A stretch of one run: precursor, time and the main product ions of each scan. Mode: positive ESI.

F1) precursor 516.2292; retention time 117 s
302.134;100 155.081;24
303.136;17 205.081;15
187.107;14 127.086;11
148.061;5 284.120;4
304.141;3 286.105;3
156.084;3 173.093;3
130.048;2 206.084;2
203.063;2 201.124;2
285.117;2 215.104;2
86.096;2 141.102;2
129.100;2 244.168;2
116.070;2

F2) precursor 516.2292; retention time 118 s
302.134;100 155.081;25
303.136;15 205.082;14
187.108;11 127.086;9
215.102;4 284.125;4
148.061;4 156.084;3
129.101;3 304.136;3
187.071;2

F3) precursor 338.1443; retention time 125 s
199.070;100 245.076;83
217.081;80 181.060;68
102.054;59 130.049;53
227.066;49 84.044;44
148.060;43 110.070;38
155.080;29 157.098;28
84.078;24 139.050;23
199.106;21 120.078;19
218.083;18 173.093;17
246.079;16 185.091;15
156.066;14 187.106;13
306.125;13 190.082;12
111.053;12 205.099;12
228.108;11 140.068;10
122.061;10 136.037;10
130.084;10 154.050;10
103.056;10 235.088;10
136.077;9 152.072;9

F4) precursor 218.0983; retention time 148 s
110.975;100 171.033;45
153.020;34 128.985;34
207.052;32 189.043;29
196.062;23 143.002;18
146.995;18 124.990;17
143.037;15 165.004;11
109.032;10 172.032;10
144.078;10 150.058;9
110.072;8 81.002;8
121.078;8 179.022;8
115.052;7 161.011;7
111.103;7 125.072;7
130.061;7 154.025;7
147.062;7 190.049;7
163.021;7 116.068;7
148.101;6 161.050;6
98.058;6 170.068;6
117.996;6 97.966;6

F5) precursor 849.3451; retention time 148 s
229.153;100 245.077;100
475.165;84 849.343;77
847.284;75 588.246;71
262.102;69 346.123;67
328.115;62 231.097;61
474.187;61 358.160;51
276.132;50 244.092;47
701.215;46 560.255;42
375.186;42 242.150;39
603.237;38 749.307;35
570.240;33 457.160;32
716.308;32 476.169;32
120.080;31 147.075;29
203.101;28 456.173;28
259.105;27 447.170;25
750.308;25 165.103;21
589.253;21 258.108;20
376.189;20 199.072;19

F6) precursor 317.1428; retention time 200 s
144.081;100 158.061;17
130.064;15 146.061;13
170.081;12 145.084;11
160.075;8 138.092;7
188.070;6 132.044;6
117.070;6 132.080;6
274.099;5 159.064;5
315.133;5 143.073;4
120.080;4 115.053;4
112.076;4 108.078;4
124.074;4 94.064;4
158.095;4 142.064;4
128.044;3 110.069;3
136.075;3 128.069;3
157.075;3 251.117;3
269.129;3 175.117;3
84.043;3 147.060;3
186.052;3 91.055;3

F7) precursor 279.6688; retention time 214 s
120.081;100 171.149;57
182.119;34 103.054;24
199.146;17 121.084;14
149.025;11 144.081;10
263.141;9 169.134;9
197.126;8 180.106;8
98.059;7 167.119;7
126.055;7 201.121;6
107.047;6 130.065;6
194.120;5 246.161;5
146.062;5 86.094;5
260.125;5 153.139;5
172.156;5 141.101;5
202.132;5 174.022;5
235.172;4 155.117;4
166.091;4 229.117;4
200.143;4 136.074;4
143.155;4 151.129;4

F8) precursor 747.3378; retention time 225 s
244.166;100 747.338;92
357.111;32 226.154;16
245.168;14 147.113;13
229.155;9 129.102;7
232.064;6 358.114;6
329.116;6 217.133;5
260.058;5 428.214;4
130.086;4 245.127;3
488.285;3 391.234;3
530.296;3 326.207;2
227.155;2 359.109;2
504.180;2

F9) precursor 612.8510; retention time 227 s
143.118;100 171.113;60
185.092;40 110.070;32
229.154;32 523.260;29
173.128;27 360.192;27
284.157;22 239.115;22
439.266;21 209.104;21
211.142;20 337.183;19
272.160;18 355.193;18
263.138;17 221.103;17
540.314;17 157.097;17
183.149;17 201.123;16
203.103;15 254.150;15
130.086;14 245.065;13
452.226;12 308.170;12
169.132;12 389.107;12
127.040;12 260.152;12
215.137;12 129.101;12
395.201;12 183.113;11

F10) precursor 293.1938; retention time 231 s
212.096;100 230.106;99
194.085;47 248.117;44
175.062;25 189.079;24
174.056;22 213.098;19
171.071;18 231.108;16
146.060;14 193.121;13
207.091;12 115.006;11
157.073;10 257.118;9
86.096;9 195.088;9
153.060;8 157.054;8
140.038;7 239.104;7
249.121;7 275.134;7
211.126;7 130.069;6
202.125;6 111.009;6
179.060;6 96.996;6
135.092;6 163.088;6
127.085;5 133.017;5
156.137;5 232.114;5

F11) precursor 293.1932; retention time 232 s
230.107;100 212.097;66
248.117;62 194.085;48
171.067;35 202.125;33
158.046;27 157.054;24
120.078;20 96.995;19
175.065;19 103.056;18
139.045;18 257.119;18
114.091;15 150.089;14
146.061;14 91.059;14
140.104;14 189.078;14
227.092;14 164.067;13
174.050;13 110.073;13
249.127;13 87.045;12
167.059;12 239.105;12
115.006;12 130.070;12
235.112;12 144.104;12
231.113;11 128.048;11
216.090;11 202.095;10

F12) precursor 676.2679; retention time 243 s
120.080;100 136.076;99
183.112;72 238.119;61
475.282;37 673.315;35
362.118;31 474.278;29
252.134;28 533.183;28
207.112;27 235.109;27
359.138;23 307.141;22
379.142;22 160.042;21
155.081;20 191.118;20
674.322;20 291.080;19
286.122;19 219.112;19
239.085;18 473.274;17
153.065;17 571.202;16
338.115;16 421.153;16
588.225;16 263.085;15
534.183;14 589.236;14
445.154;14 316.130;13
350.116;13 326.207;13

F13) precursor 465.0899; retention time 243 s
272.118;100 273.123;31
465.088;18 288.111;9
304.107;8 283.142;7
274.128;5 271.111;4
257.094;4 284.146;3
305.114;3

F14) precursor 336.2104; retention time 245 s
120.080;100 171.149;65
217.133;28 98.059;21
195.113;21 126.055;21
167.118;20 199.144;20
86.096;18 103.053;14
121.084;13 197.129;12
182.117;11 279.170;10
132.101;9 245.128;9
169.134;8 294.182;7
218.137;7 172.152;5
296.197;4 91.055;3
180.100;3 268.199;3
127.060;3 104.057;2
133.106;2 198.132;2
135.104;2 200.148;2

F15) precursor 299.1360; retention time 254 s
130.064;100 198.051;45
107.047;37 91.051;17
119.084;16 178.067;15
144.080;14 103.055;14
115.056;12 61.072;12
137.033;12 288.119;12
112.122;11 238.097;11
299.140;11 185.016;11
131.075;11 122.070;11
150.050;11 182.118;11
240.060;11 123.119;11
182.827;11 117.070;10
172.096;10 173.099;10
267.121;10 94.075;10
99.101;10 86.092;10
107.082;10 122.086;10
136.109;10 222.099;10
132.081;10 155.063;10

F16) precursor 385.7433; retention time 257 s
171.149;100 199.143;89
120.080;62 197.128;29
217.132;26 169.133;24
298.211;20 195.112;20
200.148;13 296.197;12
167.116;10 294.182;10
126.055;10 280.201;10
184.136;9 121.083;9
103.056;9 172.153;9
132.103;9 279.170;9
342.180;8 253.189;8
245.126;7 205.129;7
376.220;6 181.135;6
314.185;6 324.191;6
98.057;6 136.109;6
218.137;5 229.103;5
212.139;5 174.126;4
204.053;4 188.140;4

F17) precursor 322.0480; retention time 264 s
278.021;100 260.011;94
308.033;93 290.021;78
322.046;48 245.997;39
248.012;25 215.035;20
229.999;17 227.986;16
201.021;9 291.025;7
309.034;6 186.008;6
230.983;6 279.023;6
153.982;5 215.984;5
246.997;5 233.042;5
197.975;5 178.080;4
120.045;4 108.022;4
132.082;4 202.001;4
167.014;4 257.998;4
310.036;3 268.168;3
127.014;3 204.016;3
155.996;3 265.982;3
185.024;3 261.006;3

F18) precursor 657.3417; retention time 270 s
136.075;100 249.159;83
277.154;66 129.101;52
188.068;28 240.138;27
229.152;27 488.238;27
360.188;21 250.161;19
263.136;19 183.111;19
205.095;19 278.159;18
235.144;17 199.148;17
516.241;16 255.109;16
213.120;16 352.163;16
353.177;15 120.079;15
202.123;14 254.154;14
159.090;14 312.157;14
116.071;13 211.148;12
326.204;12 406.209;12
489.236;12 458.257;12
137.077;12 587.301;12
237.079;12 296.171;12

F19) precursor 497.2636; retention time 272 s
146.060;100 220.084;24
147.062;11 221.087;3

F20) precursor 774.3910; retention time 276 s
235.108;100 207.113;46
136.076;41 348.190;33
249.159;29 277.154;27
188.072;24 129.102;23
511.253;16 352.163;16
240.135;15 326.205;15
229.154;13 258.137;13
488.234;13 334.173;12
376.218;12 263.138;11
205.098;11 405.213;11
483.252;11 609.297;10
236.113;10 458.253;10
277.123;10 120.079;10
738.338;9 137.078;9
159.091;9 349.194;9
360.193;9 312.157;9
231.097;9 206.101;9
244.122;9 359.193;8

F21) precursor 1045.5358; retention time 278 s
1045.534;100 542.292;74
443.224;70 415.229;53
425.215;48 326.144;47
145.097;38 609.301;37
613.329;34 524.284;33
205.099;33 344.157;33
839.389;32 441.245;31
271.139;29 243.144;28
173.091;28 352.167;27
840.393;27 129.101;26
514.298;25 938.460;24
1038.536;22 342.177;21
776.393;21 398.202;21
188.069;20 426.212;20
240.134;20 595.321;20
614.333;19 370.207;19
939.465;19 889.474;18
359.192;18 890.476;17

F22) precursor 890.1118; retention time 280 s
136.076;100 836.435;95
326.209;56 858.289;55
252.134;44 837.434;42
723.348;41 183.111;39
859.302;38 120.080;35
527.236;34 653.760;32
238.114;31 326.170;31
745.242;31 250.122;29
227.125;29 207.111;28
801.261;28 736.312;27
654.262;27 277.154;26
838.432;25 235.107;23
640.294;23 224.104;23
717.781;23 667.768;22
155.081;22 667.262;22
724.361;22 197.128;22
589.248;22 272.109;21
205.095;21 181.062;21

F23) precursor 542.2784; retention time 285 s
213.088;100 284.159;96
116.070;93 229.154;74
337.222;73 136.074;70
183.148;69 233.138;68
261.130;66 312.155;61
245.128;60 365.217;60
447.227;55 475.221;54
217.132;48 155.081;45
302.151;35 187.107;32
266.126;30 283.107;28
127.084;26 184.151;25
539.258;24 234.127;23
156.085;23 126.053;22
240.169;22 358.188;22
218.135;22 252.133;21
230.153;21 366.222;20
285.159;20 264.137;20
273.097;20 120.056;20

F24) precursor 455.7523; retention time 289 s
110.071;100 225.099;49
256.226;40 266.211;39
329.130;38 257.126;35
323.231;31 150.068;30
179.093;26 254.100;23
353.158;23 197.104;20
249.098;19 130.048;19
357.128;18 446.184;18
131.080;18 207.088;18
377.154;18 241.082;16
325.159;16 307.149;16
238.216;15 266.122;15
172.098;15 221.102;14
277.228;14 370.183;14
435.220;13 190.059;13
296.132;13 258.108;13
316.128;13 183.173;13
198.086;12 299.124;12

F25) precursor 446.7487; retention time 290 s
110.071;100 179.093;38
266.211;37 257.124;28
307.151;25 335.144;25
207.088;21 240.099;20
295.239;20 198.087;17
256.227;16 436.193;15
150.065;15 155.093;13
221.104;12 325.161;12
193.109;11 225.098;11
109.100;10 129.066;10
323.231;9 176.082;9
130.050;8 267.215;8
241.083;8 122.071;8
101.071;8 266.124;8
190.062;8 258.109;8
336.140;7 250.129;7
290.124;7 113.071;7
180.095;7 352.170;6

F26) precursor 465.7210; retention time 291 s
110.071;100 266.211;35
325.160;33 225.098;27
197.104;26 353.156;25
255.098;20 271.140;19
144.065;19 256.227;18
267.214;15 179.093;15
272.126;14 323.232;14
370.182;13 155.092;13
307.150;13 335.144;13
266.125;12 426.207;11
221.104;11 391.173;10
208.072;10 314.660;9
226.100;9 150.065;9
256.097;9 295.236;9
109.101;8 141.067;8
354.157;8 101.069;8
296.136;8 207.086;7
410.176;7 295.687;7

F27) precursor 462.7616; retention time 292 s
110.071;100 266.210;39
353.154;37 225.098;34
197.102;29 144.065;26
325.161;24 179.092;22
335.146;20 255.098;20
266.124;19 256.228;19
271.138;17 155.092;16
370.181;15 272.123;14
426.210;14 295.237;13
323.232;12 167.094;11
307.150;10 150.066;10
161.092;10 391.171;10
208.072;9 267.216;9
129.067;9 221.103;9
101.070;8 240.196;8
84.044;8 159.077;8
95.083;8 193.108;7
371.188;7 122.069;7

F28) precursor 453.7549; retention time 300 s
110.071;100 144.081;96
179.092;60 145.084;56
280.226;41 335.143;40
307.150;39 207.085;38
198.087;36 257.123;34
246.167;31 161.104;28
436.191;26 245.163;23
160.077;22 221.101;20
267.144;20 195.176;19
241.081;18 176.081;18
122.070;18 211.123;17
155.092;17 270.242;16
163.097;15 129.069;14
308.149;14 419.169;14
309.252;14 190.058;14
162.067;14 240.098;13
290.121;13 281.230;13
254.209;13 211.085;13

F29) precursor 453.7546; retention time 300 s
110.070;100 179.091;81
280.226;51 307.150;46
207.087;36 195.173;33
144.081;30 221.104;27
257.123;25 150.066;24
335.144;24 436.194;21
198.087;19 278.123;18
336.144;17 225.098;17
155.091;16 270.242;16
309.251;16 254.209;16
176.082;15 122.070;14
377.158;14 145.085;14
352.170;14 241.083;14
266.120;14 240.097;14
130.051;13 151.100;13
197.101;13 250.129;13
193.107;12 190.061;12
162.065;12 353.157;11

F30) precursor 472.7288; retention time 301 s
267.146;100 110.071;70
300.155;52 322.164;42
268.147;41 321.667;38
225.095;37 472.728;35
162.065;32 335.665;31
312.663;31 336.163;27
363.683;23 326.657;22
450.720;20 179.094;20
207.090;20 408.698;20
353.156;19 322.663;19
327.160;19 280.228;19
451.213;18 155.096;18
385.696;18 205.110;18
344.174;18 419.198;17
314.151;17 450.217;17
377.680;17 386.684;17
255.093;16 228.135;16
95.059;15 364.188;15

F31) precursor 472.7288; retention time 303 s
110.071;100 321.668;89
300.157;73 312.662;68
322.166;64 472.727;59
450.716;54 335.667;52
267.147;42 464.212;40
450.217;38 385.697;34
428.203;31 162.066;31
280.227;31 363.683;31
225.097;30 326.660;29
205.108;27 291.148;26
428.707;26 336.163;25
260.083;24 442.200;24
463.722;23 437.244;23
441.711;23 364.184;23
392.223;23 313.163;21
464.718;21 325.162;21
419.196;21 314.158;20
353.157;20 322.670;20

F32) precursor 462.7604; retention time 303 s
110.071;100 280.226;65
353.154;43 329.133;27
179.093;25 325.161;22
197.103;18 357.129;18
225.099;18 270.240;17
335.146;17 337.246;17
307.151;17 257.123;16
266.123;15 101.071;14
375.137;14 258.109;13
155.093;13 457.191;12
241.082;12 129.065;11
150.065;11 298.237;11
207.087;11 412.193;11
111.076;11 309.253;11
374.152;10 260.113;10
370.182;10 130.050;10
208.072;10 386.153;10
316.133;9 289.140;9

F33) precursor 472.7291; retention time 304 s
110.070;100 280.226;40
321.666;37 312.662;37
197.104;33 472.726;33
225.098;32 300.158;31
353.156;28 335.663;27
325.162;26 271.140;25
144.064;25 450.717;25
370.181;25 266.125;23
322.167;21 326.660;20
255.097;20 337.249;19
450.217;17 363.683;17
179.093;16 464.219;16
207.086;16 307.151;15
322.663;14 281.229;14
270.241;13 344.674;13
155.091;13 205.108;13
428.205;13 313.163;12
386.692;12 344.177;12

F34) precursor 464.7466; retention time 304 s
110.071;100 280.225;66
179.092;48 329.131;48
353.155;29 297.116;24
357.126;23 225.100;23
337.247;22 457.192;20
266.124;20 207.087;19
155.092;19 436.193;19
281.229;18 375.139;18
270.242;18 257.124;16
309.253;16 159.074;15
335.146;15 260.112;15
254.209;14 325.164;14
216.097;14 238.079;14
307.148;13 254.099;13
458.185;13 358.133;13
239.122;12 252.235;12
430.180;12 272.112;12
298.236;12 370.187;12

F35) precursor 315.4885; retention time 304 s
182.057;100 110.071;99
162.066;73 146.070;53
134.071;52 196.055;48
224.033;42 259.071;39
214.053;38 202.064;38
206.041;37 310.080;37
241.060;36 120.055;35
176.058;33 187.047;33
121.040;30 312.660;29
173.054;29 205.106;28
194.055;26 197.060;26
237.082;25 195.075;25
219.127;25 283.074;25
122.069;23 143.011;23
191.063;23 237.058;23
266.095;23 81.042;22
242.042;22 256.065;22
166.029;22 199.105;21

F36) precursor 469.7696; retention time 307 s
110.071;100 280.227;39
225.098;35 144.065;31
353.156;27 325.162;26
197.103;25 255.098;22
271.140;18 155.092;17
335.145;16 266.124;15
179.092;15 272.124;14
337.248;13 370.183;12
150.066;11 309.253;10
101.070;10 270.243;9
207.087;9 391.171;9
426.207;9 129.065;8
208.072;8 249.098;8
161.090;8 307.150;7
221.103;7 281.229;7
84.044;7 111.073;6
254.113;6 159.077;5
260.113;5 167.092;5

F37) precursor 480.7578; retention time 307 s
110.072;100 280.227;70
311.135;67 337.249;53
294.107;52 144.062;49
225.097;48 266.130;48
188.067;46 295.103;46
406.137;43 279.131;42
172.097;41 146.060;40
279.185;40 311.264;40
180.110;38 465.052;38
177.082;38 241.074;37
256.101;35 270.246;35
475.199;35 347.147;35
271.099;34 362.157;34
347.251;34 305.101;34
454.193;32 347.139;32
136.051;31 109.107;31
271.138;31 308.663;31
426.717;30 207.085;30

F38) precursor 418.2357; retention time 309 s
110.071;100 179.093;37
228.134;36 111.074;36
214.119;29 281.239;26
207.084;25 150.065;24
393.149;22 335.148;22
306.118;21 187.071;21
290.114;20 309.253;20
182.154;19 280.225;19
155.095;19 410.178;19
198.086;18 140.068;18
186.089;18 295.199;17
384.139;17 204.095;17
340.153;16 215.112;16
152.077;16 101.071;15
285.184;15 331.210;15
392.163;15 153.018;14
197.127;14 341.151;14
252.229;14 326.828;14

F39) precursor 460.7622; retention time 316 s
110.071;100 179.093;61
335.145;43 207.087;41
307.149;41 294.241;36
172.097;29 278.124;29
240.098;28 299.132;26
257.124;26 233.189;26
284.257;26 221.103;22
176.083;21 193.109;19
150.065;19 429.241;19
325.164;18 435.206;17
212.101;17 260.111;16
285.263;16 242.080;16
323.268;16 377.155;16
412.189;15 122.069;14
186.113;14 224.112;14
308.147;14 155.094;14
180.095;13 197.103;13
436.189;13 332.127;13

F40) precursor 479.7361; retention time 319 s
110.071;100 328.676;97
307.161;96 266.128;69
333.666;62 329.171;61
435.714;61 479.737;53
179.091;48 294.241;47
320.665;45 325.157;44
393.701;43 319.671;43
435.208;41 392.707;39
155.093;39 393.201;37
320.170;36 457.727;36
258.105;35 457.226;34
370.690;32 448.714;31
470.726;30 81.041;30
284.257;30 162.066;30
84.044;30 101.071;29
294.094;28 391.167;28
188.073;28 307.234;28
197.107;28 342.672;27

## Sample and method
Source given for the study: environmental samples
MS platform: maXis
Preparation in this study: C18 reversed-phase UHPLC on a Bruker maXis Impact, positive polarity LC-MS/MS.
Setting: cave
Material: bacterial isolate
Project: Cave Bacteria Metabolic Profiling
